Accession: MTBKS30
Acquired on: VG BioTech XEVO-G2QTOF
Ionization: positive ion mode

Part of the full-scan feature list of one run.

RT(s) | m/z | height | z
373 | 467.247 | 9.7e2 | -
373 | 535.235 | 1.4e3 | -
374 | 1071.511 | 8.5e2 | -
374 | 367.157 | 8.4e2 | -
374 | 265.158 | 6.6e2 | -
374 | 486.261 | 9.6e2 | -
374 | 449.232 | 1.3e3 | -
374 | 533.222 | 1.1e3 | 1
374 | 615.318 | 1.0e3 | -
374 | 1041.527 | 6.3e2 | -
374 | 569.251 | 5.5e2 | -
374 | 437.266 | 9.3e2 | -
374 | 283.165 | 8.2e2 | -
374 | 425.302 | 6.1e2 | -
374 | 453.267 | 1.4e3 | 1
374 | 1071.495 | 1.3e3 | 1
374 | 453.261 | 1.4e3 | -
374 | 1055.508 | 7.9e2 | -
374 | 1041.512 | 5.5e2 | -
376 | 435.252 | 2.0e3 | 1
376 | 1137.475 | 1.8e3 | 1
376 | 123.080 | 1.8e3 | 1
376 | 1058.521 | 1.2e3 | 1
376 | 1039.515 | 6.3e2 | -
376 | 515.209 | 5.5e2 | -
376 | 451.242 | 1.2e3 | -
376 | 111.020 | 1.0e3 | -
376 | 451.234 | 1.3e3 | -
376 | 467.237 | 7.5e2 | -
376 | 287.242 | 6.2e2 | -
376 | 433.231 | 6.1e2 | -
376 | 287.238 | 8.5e2 | -
376 | 1057.525 | 8.5e2 | -
376 | 533.214 | 6.1e2 | -
377 | 567.237 | 6.9e2 | -
377 | 453.255 | 7.4e2 | -
377 | 261.221 | 1.1e3 | 1
377 | 241.217 | 8.7e2 | -
377 | 707.370 | 1.3e3 | -
377 | 269.227 | 1.1e3 | 1
377 | 469.258 | 1.0e3 | -
377 | 601.297 | 1.0e3 | 1
377 | 269.221 | 1.0e3 | -
378 | 505.188 | 9.4e2 | 1
378 | 451.242 | 7.5e2 | -
378 | 550.221 | 5.8e2 | -
378 | 708.368 | 1.3e3 | -
378 | 451.253 | 5.7e2 | -
378 | 567.228 | 8.6e2 | -
378 | 601.303 | 7.5e2 | -
379 | 363.126 | 7.6e2 | -
379 | 241.213 | 6.6e2 | -
379 | 423.285 | 5.7e2 | -
380 | 469.254 | 7.0e2 | 1
380 | 435.253 | 7.5e2 | -
380 | 551.240 | 7.9e2 | -
381 | 534.341 | 1.1e3 | -
381 | 527.243 | 6.1e2 | -
381 | 435.249 | 1.0e3 | -
381 | 469.263 | 6.1e2 | -
381 | 979.566 | 6.7e2 | -
381 | 472.273 | 6.1e2 | 1
381 | 978.531 | 5.8e2 | -
381 | 286.186 | 7.6e2 | 1
381 | 158.961 | 7.2e2 | -
381 | 1015.534 | 5.9e2 | -
382 | 978.562 | 2.0e3 | -
382 | 286.188 | 1.0e3 | -
382 | 425.301 | 8.7e2 | -
382 | 506.311 | 1.0e3 | -
382 | 203.179 | 1.7e3 | -
382 | 268.177 | 6.1e2 | -
382 | 527.234 | 6.6e2 | -
382 | 265.159 | 6.2e2 | -
383 | 648.339 | 7.6e2 | -
383 | 977.548 | 7.3e2 | -
383 | 435.255 | 8.8e2 | -
383 | 975.552 | 7.3e2 | -
383 | 470.260 | 9.0e2 | -
383 | 975.536 | 7.5e2 | -
384 | 265.157 | 7.4e2 | -
384 | 323.199 | 7.4e2 | -
384 | 415.226 | 1.2e3 | 1
384 | 974.538 | 6.2e2 | -
384 | 525.223 | 9.1e2 | -
385 | 532.329 | 1.3e3 | -
385 | 265.160 | 7.8e2 | -
385 | 973.531 | 7.7e2 | 1
385 | 525.233 | 6.4e2 | -
386 | 435.245 | 6.6e2 | -
386 | 433.235 | 1.6e3 | -
386 | 267.171 | 7.3e2 | -
386 | 837.413 | 5.7e2 | -
387 | 435.250 | 9.4e2 | -
387 | 532.321 | 7.1e2 | -
387 | 441.299 | 8.6e2 | -
387 | 409.309 | 6.7e2 | -
387 | 283.174 | 6.1e2 | -
387 | 452.248 | 7.8e2 | -
387 | 423.290 | 1.1e3 | -
387 | 393.312 | 7.0e2 | -
387 | 657.365 | 6.4e2 | -
387 | 405.282 | 6.4e2 | -
388 | 516.219 | 7.9e2 | -
388 | 532.326 | 5.5e2 | -
388 | 405.277 | 5.6e2 | 1
388 | 691.378 | 8.2e2 | -
388 | 709.384 | 1.6e3 | -
389 | 267.172 | 1.1e3 | -
389 | 453.270 | 7.1e2 | -
389 | 469.253 | 7.3e2 | -
389 | 710.378 | 6.6e2 | 1
389 | 440.287 | 8.7e2 | -
389 | 407.295 | 7.5e2 | -
389 | 426.305 | 5.7e2 | -
390 | 457.296 | 6.1e2 | -
390 | 426.309 | 1.0e3 | -
390 | 451.249 | 6.3e2 | -
390 | 407.300 | 6.1e2 | -
390 | 751.389 | 5.7e2 | -
390 | 534.349 | 6.5e2 | 1
390 | 751.398 | 6.4e2 | -
391 | 691.369 | 1.0e3 | -
391 | 469.259 | 1.1e3 | -
391 | 534.337 | 8.1e2 | -
391 | 158.960 | 6.2e2 | -
391 | 171.101 | 1.3e3 | 1
391 | 1015.523 | 8.8e2 | 1
391 | 977.568 | 6.2e2 | 1
391 | 994.588 | 7.9e2 | 1
391 | 977.555 | 6.9e2 | 1
391 | 451.249 | 6.2e2 | 1
392 | 143.070 | 9.6e2 | -
392 | 437.260 | 8.6e2 | -
392 | 994.575 | 7.1e2 | -
392 | 294.194 | 1.1e3 | 1
392 | 527.243 | 1.0e3 | 1
392 | 312.201 | 7.2e2 | -
392 | 284.614 | 7.9e2 | 2
392 | 417.243 | 1.9e3 | 1
392 | 455.277 | 1.0e3 | -
392 | 268.181 | 7.2e2 | -
392 | 437.255 | 6.5e2 | -
392 | 265.159 | 1.7e3 | -
392 | 472.277 | 1.6e3 | -
392 | 959.556 | 7.8e2 | 1
392 | 999.543 | 7.6e2 | -
393 | 488.299 | 8.7e2 | -
393 | 923.529 | 7.9e2 | 1
393 | 437.269 | 6.3e2 | -
393 | 472.284 | 8.4e2 | -
393 | 509.236 | 7.2e2 | -
393 | 417.249 | 7.6e2 | -
393 | 488.290 | 7.3e2 | -
393 | 509.230 | 6.7e2 | -
393 | 284.169 | 6.1e2 | -
394 | 488.303 | 1.3e3 | 1
394 | 661.257 | 6.3e2 | 1
394 | 516.337 | 6.5e2 | -
395 | 311.200 | 5.5e2 | -
395 | 111.020 | 2.0e3 | -
395 | 469.265 | 6.5e2 | -
395 | 661.262 | 6.6e2 | -
395 | 203.179 | 8.0e2 | -
395 | 661.251 | 6.3e2 | -
396 | 158.961 | 8.7e2 | -
396 | 423.289 | 5.6e2 | -
396 | 365.138 | 5.6e2 | 1
397 | 267.169 | 8.8e2 | -
397 | 112.017 | 8.9e2 | -
397 | 439.284 | 6.6e2 | 1
397 | 465.228 | 6.9e2 | -
397 | 365.144 | 6.7e2 | -
398 | 470.262 | 8.2e2 | -
398 | 259.205 | 1.3e3 | -
398 | 267.175 | 1.2e3 | 1
398 | 486.284 | 8.0e2 | -
398 | 293.190 | 8.6e2 | -
398 | 436.254 | 5.5e2 | -
398 | 507.217 | 6.7e2 | 1
399 | 486.291 | 9.6e2 | -
399 | 533.214 | 7.6e2 | -
399 | 454.269 | 6.7e2 | -
399 | 452.251 | 1.4e3 | -
399 | 435.253 | 1.3e3 | -
399 | 551.232 | 1.0e3 | -
399 | 201.162 | 6.4e2 | 1
399 | 259.207 | 1.2e3 | -
399 | 488.301 | 8.2e2 | -
399 | 507.209 | 6.9e2 | 1
399 | 433.237 | 1.0e3 | -
399 | 436.259 | 5.6e2 | -
400 | 602.310 | 6.5e2 | -
400 | 533.223 | 1.0e3 | -
400 | 486.286 | 7.2e2 | -
400 | 609.269 | 2.0e3 | 1
400 | 551.233 | 1.4e3 | 1
400 | 147.116 | 7.7e2 | -
400 | 147.118 | 6.4e2 | -
400 | 269.227 | 1.9e3 | 1
401 | 287.237 | 1.9e3 | 1
401 | 533.219 | 1.1e3 | -
401 | 161.132 | 7.8e2 | -
401 | 235.206 | 1.5e3 | 1
401 | 149.132 | 6.9e2 | -
401 | 453.260 | 1.1e3 | -
401 | 201.164 | 8.0e2 | -
401 | 121.101 | 6.7e2 | -
401 | 593.293 | 6.6e2 | 1
402 | 616.367 | 6.1e2 | -
402 | 692.363 | 6.8e2 | -
402 | 170.089 | 5.7e2 | -
402 | 453.263 | 6.8e2 | -
402 | 387.267 | 9.3e2 | -
402 | 442.305 | 1.2e3 | -
402 | 768.403 | 1.0e3 | 1
402 | 833.445 | 1.0e3 | -
402 | 777.826 | 7.4e2 | -
403 | 532.325 | 1.1e3 | -
403 | 273.221 | 1.8e3 | 1
403 | 265.159 | 1.2e3 | -
403 | 483.311 | 8.9e2 | -
403 | 505.298 | 6.4e2 | -
403 | 125.096 | 7.8e2 | -
403 | 794.433 | 1.7e3 | 1
403 | 671.342 | 1.5e3 | 1
403 | 777.337 | 1.5e3 | -
403 | 692.363 | 7.8e2 | -
403 | 394.147 | 5.5e2 | 1
403 | 488.274 | 9.7e2 | -
403 | 501.319 | 6.3e2 | -
403 | 819.422 | 6.2e2 | -
403 | 504.295 | 1.8e3 | -
403 | 777.839 | 1.3e3 | 1
403 | 387.271 | 8.2e2 | -
404 | 794.449 | 9.5e2 | -
404 | 778.338 | 1.1e3 | 1
404 | 776.340 | 5.9e2 | 2
404 | 788.335 | 1.3e3 | -
404 | 403.153 | 6.8e2 | -
404 | 256.215 | 6.9e2 | -
404 | 788.324 | 8.6e2 | -
405 | 777.331 | 6.2e2 | 1
407 | 221.190 | 6.0e2 | -
407 | 452.242 | 5.7e2 | -
407 | 145.049 | 7.9e2 | -
407 | 451.256 | 6.1e2 | -
407 | 123.116 | 5.7e2 | -
407 | 532.313 | 1.8e3 | -
407 | 151.148 | 1.6e3 | -
407 | 468.244 | 1.6e3 | -
407 | 109.028 | 6.9e2 | -
407 | 213.039 | 5.8e2 | -
407 | 1006.518 | 5.7e2 | 1
407 | 504.280 | 1.0e3 | -
407 | 284.173 | 8.3e2 | -
407 | 509.236 | 1.6e3 | 1
407 | 1006.539 | 9.9e2 | 1
407 | 105.018 | 1.4e3 | -
407 | 1006.563 | 6.7e2 | -
407 | 147.116 | 8.6e2 | 1
407 | 486.255 | 6.1e2 | -
407 | 969.497 | 5.7e2 | -
408 | 487.261 | 7.9e2 | -
408 | 1027.450 | 6.1e2 | -
408 | 204.183 | 5.9e2 | -
408 | 527.218 | 8.0e2 | -
408 | 990.538 | 7.2e2 | -
408 | 750.380 | 6.8e2 | -
408 | 1027.481 | 6.6e2 | -
408 | 364.019 | 6.2e2 | -
408 | 527.209 | 7.7e2 | -
408 | 690.346 | 7.2e2 | -
408 | 599.323 | 2.0e3 | -
408 | 441.300 | 1.6e3 | -
408 | 1011.463 | 5.5e2 | -
408 | 436.254 | 5.5e2 | -
408 | 690.354 | 7.6e2 | -
408 | 455.282 | 7.3e2 | -
409 | 442.304 | 6.5e2 | -
409 | 419.258 | 2.1e3 | -
409 | 502.272 | 7.0e2 | -
409 | 509.240 | 9.1e2 | -
409 | 268.178 | 8.6e2 | -
409 | 424.296 | 1.1e3 | -
409 | 600.322 | 7.6e2 | 1
409 | 490.315 | 6.3e2 | -
409 | 471.271 | 9.2e2 | -
409 | 290.084 | 6.0e2 | -
409 | 502.282 | 5.7e2 | -
410 | 455.278 | 1.8e3 | -
410 | 468.252 | 5.8e2 | -
410 | 417.239 | 5.9e2 | 1
410 | 490.324 | 8.5e2 | -
410 | 255.209 | 6.0e2 | -
411 | 311.201 | 6.9e2 | -
411 | 436.254 | 5.6e2 | -
411 | 311.204 | 7.6e2 | -
411 | 992.567 | 6.4e2 | 1
411 | 1013.481 | 6.3e2 | -
411 | 1013.513 | 6.6e2 | -
412 | 941.547 | 8.4e2 | 1
412 | 293.189 | 6.2e2 | -
412 | 407.294 | 6.5e2 | -
412 | 692.370 | 6.3e2 | -
412 | 751.389 | 1.8e3 | 1
412 | 691.370 | 1.3e3 | 1
412 | 939.508 | 5.9e2 | -
412 | 959.542 | 8.1e2 | -
412 | 282.607 | 7.9e2 | 2
412 | 996.511 | 7.8e2 | -
412 | 1000.477 | 6.7e2 | -
412 | 171.095 | 5.5e2 | -
412 | 437.264 | 7.4e2 | -
412 | 526.228 | 1.3e3 | 1
413 | 515.732 | 1.4e3 | -
413 | 1237.651 | 1.0e3 | -
413 | 995.496 | 9.4e2 | -
413 | 749.389 | 5.5e2 | -
413 | 634.327 | 6.6e2 | -
413 | 996.521 | 8.4e2 | -
413 | 958.525 | 6.7e2 | -
413 | 752.407 | 6.0e2 | -
413 | 995.540 | 6.9e2 | -
413 | 516.727 | 6.0e2 | -
413 | 920.491 | 5.8e2 | -
413 | 453.254 | 1.1e3 | -
413 | 1245.609 | 1.0e3 | -
413 | 506.739 | 8.7e2 | -
413 | 284.108 | 8.2e2 | 2
413 | 985.510 | 6.5e2 | 2
413 | 756.857 | 5.9e2 | -
413 | 285.176 | 1.1e3 | -
413 | 267.179 | 9.5e2 | -
413 | 1238.654 | 8.2e2 | -
413 | 530.316 | 7.7e2 | -
413 | 757.857 | 1.4e3 | -
413 | 126.099 | 9.8e2 | -
413 | 974.442 | 1.7e3 | -
413 | 760.362 | 1.0e3 | 1
413 | 991.556 | 9.8e2 | -
413 | 435.236 | 9.2e2 | -
413 | 1018.608 | 1.1e3 | -
413 | 1244.623 | 9.6e2 | -
413 | 107.085 | 9.0e2 | -
413 | 239.143 | 6.3e2 | -
413 | 902.509 | 6.0e2 | -
413 | 1004.496 | 5.8e2 | -
413 | 901.503 | 5.7e2 | -
414 | 281.153 | 1.4e3 | -
414 | 472.270 | 8.4e2 | -
414 | 1246.636 | 6.7e2 | -
414 | 974.615 | 1.6e3 | -
414 | 397.216 | 1.2e3 | -
414 | 263.142 | 1.1e3 | -
414 | 285.172 | 1.0e3 | -
414 | 1245.654 | 6.8e2 | -
414 | 760.861 | 6.0e2 | 2
414 | 247.148 | 1.5e3 | -
414 | 920.501 | 9.7e2 | -
414 | 1245.124 | 1.5e3 | 1
414 | 1014.492 | 9.3e2 | -
414 | 993.509 | 9.6e2 | -
414 | 996.511 | 8.6e2 | -
414 | 691.364 | 5.5e2 | -
414 | 1003.492 | 2.1e3 | 2
414 | 757.360 | 1.5e3 | 2
414 | 655.350 | 1.2e3 | 1
414 | 303.186 | 8.5e2 | -
414 | 257.154 | 6.0e2 | -
414 | 533.331 | 2.0e3 | -
414 | 919.507 | 1.4e3 | -
414 | 416.231 | 1.2e3 | -
414 | 124.083 | 1.1e3 | -
414 | 303.182 | 8.5e2 | -
414 | 940.524 | 6.6e2 | -
414 | 984.515 | 5.8e2 | -
414 | 1018.588 | 2.0e3 | -
414 | 901.488 | 1.1e3 | 1
414 | 1462.808 | 1.0e3 | -
414 | 975.455 | 1.0e3 | -
414 | 530.313 | 9.1e2 | -
414 | 1476.818 | 7.2e2 | 1
414 | 1246.610 | 7.1e2 | -
414 | 991.539 | 6.0e2 | -
414 | 978.550 | 5.8e2 | -
415 | 992.504 | 1.2e3 | -
415 | 637.338 | 1.1e3 | 1
415 | 958.539 | 6.7e2 | -
415 | 1497.776 | 5.5e2 | -
415 | 151.075 | 8.7e2 | -
415 | 518.311 | 8.2e2 | -
415 | 995.512 | 1.6e3 | -
415 | 1000.992 | 1.4e3 | -
415 | 990.546 | 8.7e2 | -
415 | 991.562 | 7.2e2 | -
415 | 506.746 | 6.2e2 | -
415 | 919.497 | 1.4e3 | -
415 | 974.626 | 1.3e3 | -
415 | 749.374 | 1.0e3 | -
